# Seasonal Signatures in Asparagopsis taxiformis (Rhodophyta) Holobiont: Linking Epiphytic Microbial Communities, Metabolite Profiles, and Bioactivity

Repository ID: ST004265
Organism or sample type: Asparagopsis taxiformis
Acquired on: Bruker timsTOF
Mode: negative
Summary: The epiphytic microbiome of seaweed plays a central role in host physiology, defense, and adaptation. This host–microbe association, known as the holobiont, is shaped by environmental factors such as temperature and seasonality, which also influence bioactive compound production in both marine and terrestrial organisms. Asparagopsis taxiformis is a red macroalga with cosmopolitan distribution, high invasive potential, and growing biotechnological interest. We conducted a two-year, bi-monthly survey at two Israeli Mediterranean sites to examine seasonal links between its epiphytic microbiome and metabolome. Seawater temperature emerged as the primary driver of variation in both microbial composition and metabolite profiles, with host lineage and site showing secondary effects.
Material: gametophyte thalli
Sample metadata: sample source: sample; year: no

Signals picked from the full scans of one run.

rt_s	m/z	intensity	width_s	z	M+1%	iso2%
335	262.9075	1.2e3	5	-	-	-
337	166.9574	1.8e3	130	-	-	-
338	100.9857	3.1e3	156	-	-	-
338	144.9649	1.6e3	52	-	-	-
339	492.5942	3.2e3	9	-	-	-
339	494.5921	3.1e3	7	-	-	-
339	496.5901	2.1e3	4	-	-	-
339	286.8869	1.4e3	4	-	-	-
339	306.8980	1.3e3	30	-	-	-
341	270.9428	1.8e3	52	-	-	-
341	246.9431	1.3e3	7	-	-	-
342	233.0854	3.0e3	9	-	-	-
342	195.1395	1.5e3	4	-	-	-
344	444.6405	2.5e3	6	-	-	-
344	442.6418	1.7e3	5	-	-	-
345	416.8420	2.1e3	64	-	-	-
346	350.8704	2.4e3	211	-	-	-
347	162.9601	2.9e3	182	-	-	-
347	500.8154	1.9e3	37	-	-	-
347	352.8639	1.3e3	5	-	-	-
347	313.1192	1.2e3	4	-	-	-
350	431.0469	2.0e3	5	-	-	-
351	376.9067	1.5e3	23	-	-	-
352	228.8134	1.8e3	21	-	-	-
352	204.9706	1.6e3	45	-	-	-
352	138.8753	1.3e3	36	-	-	-
353	102.0561	2.7e3	4	-	-	-
354	253.1560	2.4e3	5	-	-	-
354	253.0936	1.6e3	23	-	-	-
355	473.8710	1.5e3	5	-	-	-
355	546.8251	1.3e3	13	-	-	-
356	276.9370	2.0e3	4	-	-	-
357	456.8345	1.4e3	31	-	-	-
358	310.9355	1.6e3	30	-	-	-
359	204.9133	3.0e3	163	-	-	-
359	167.1075	1.9e3	5	-	-	-
359	114.9342	1.4e3	8	-	-	-
360	335.2229	2.1e3	37	-	-	-
360	260.9366	1.7e3	16	-	-	-
360	144.9646	1.4e3	24	-	-	-
